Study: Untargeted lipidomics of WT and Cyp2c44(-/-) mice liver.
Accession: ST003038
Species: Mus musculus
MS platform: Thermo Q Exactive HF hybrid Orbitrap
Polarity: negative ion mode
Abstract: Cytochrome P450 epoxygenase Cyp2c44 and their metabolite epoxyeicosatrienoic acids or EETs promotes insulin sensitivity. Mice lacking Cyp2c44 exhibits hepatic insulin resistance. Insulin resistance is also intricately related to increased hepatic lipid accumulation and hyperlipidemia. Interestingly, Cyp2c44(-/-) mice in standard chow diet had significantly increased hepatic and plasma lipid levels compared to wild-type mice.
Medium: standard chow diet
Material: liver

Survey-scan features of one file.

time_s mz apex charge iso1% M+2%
555 664.5887 7.0e7 1 47 11
555 828.6593 8.4e6 1 53 15
556 638.5730 4.5e7 1 45 10
556 877.7024 4.1e6 1 54 17
556 747.7245 2.3e6 1 59 19
556 871.6914 2.0e6 - - -
556 743.6080 1.9e6 1 40 10
556 654.5608 1.3e6 - - -
558 845.6769 8.8e7 1 53 15
558 717.7136 7.0e6 1 54 17
558 710.6312 5.4e6 1 47 12
559 678.6045 3.5e7 1 47 11
559 842.6751 3.0e6 1 57 17
559 758.6063 2.1e6 1 48 -
559 756.5924 1.5e6 1 46 -
559 641.5925 1.4e6 1 21 -
560 652.5888 4.4e7 1 44 11
560 684.6148 7.0e6 1 48 11
560 731.7293 1.8e6 1 55 -
563 859.6923 1.3e8 1 54 16
563 799.6645 1.6e6 1 49 13
564 1507.3144 3.1e6 1 107 55
564 682.5926 2.4e6 1 53 31
564 760.6084 1.7e6 1 54 13
565 692.6199 2.4e8 1 48 12
565 856.6898 7.7e6 1 52 16
565 1340.2428 2.3e6 1 89 -
565 1481.2984 2.0e6 1 99 42
565 698.6303 1.6e6 1 48 -
565 771.6395 1.5e6 1 54 -
565 646.6093 1.5e6 1 44 -
566 666.6049 3.6e8 1 46 11
566 1288.2117 6.4e6 - - -
566 1314.2272 4.3e6 1 95 44
566 656.5767 3.0e6 1 41 35
566 789.7713 2.5e6 1 56 16
566 1290.2182 2.5e6 1 32 -
566 620.5952 2.4e6 1 34 -
566 734.5921 1.9e6 1 49 -
566 666.9205 1.3e6 - - -
567 1495.9667 7.2e6 1 92 56
567 873.7079 4.9e6 1 56 16
567 1445.9516 4.9e6 1 93 -
569 695.6337 5.7e6 1 28 5
569 759.7606 5.4e6 1 58 18
570 680.6201 9.4e7 1 47 12
570 712.6463 7.9e6 1 48 13
570 1471.9663 5.4e6 1 93 -
570 706.6357 4.8e6 1 48 13
570 773.7762 1.3e6 - - -
571 1421.9523 4.8e6 1 88 38
572 1447.9670 5.1e7 1 90 -
573 723.4793 3.1e6 2 85 -
574 1473.9804 5.0e6 1 90 -
576 694.6362 2.5e8 1 48 12
576 684.6086 1.5e6 1 46 -
576 648.6258 1.5e6 - - -
577 801.8077 4.1e6 1 61 21
578 1449.9821 4.0e7 1 89 43
578 1423.9677 2.4e6 1 89 -
578 724.4847 1.7e6 2 87 -
579 1475.9958 1.3e7 1 94 48
579 708.6510 4.0e6 1 54 14
584 1453.0013 1.1e7 1 48 16
584 1479.0154 5.5e6 1 49 17
584 843.8548 1.8e6 1 62 22
585 1425.9842 2.5e6 1 89 41
731 316.9488 2.3e6 1 6 2
731 384.9364 1.5e6 1 7 -
732 248.9609 2.4e6 1 4 -
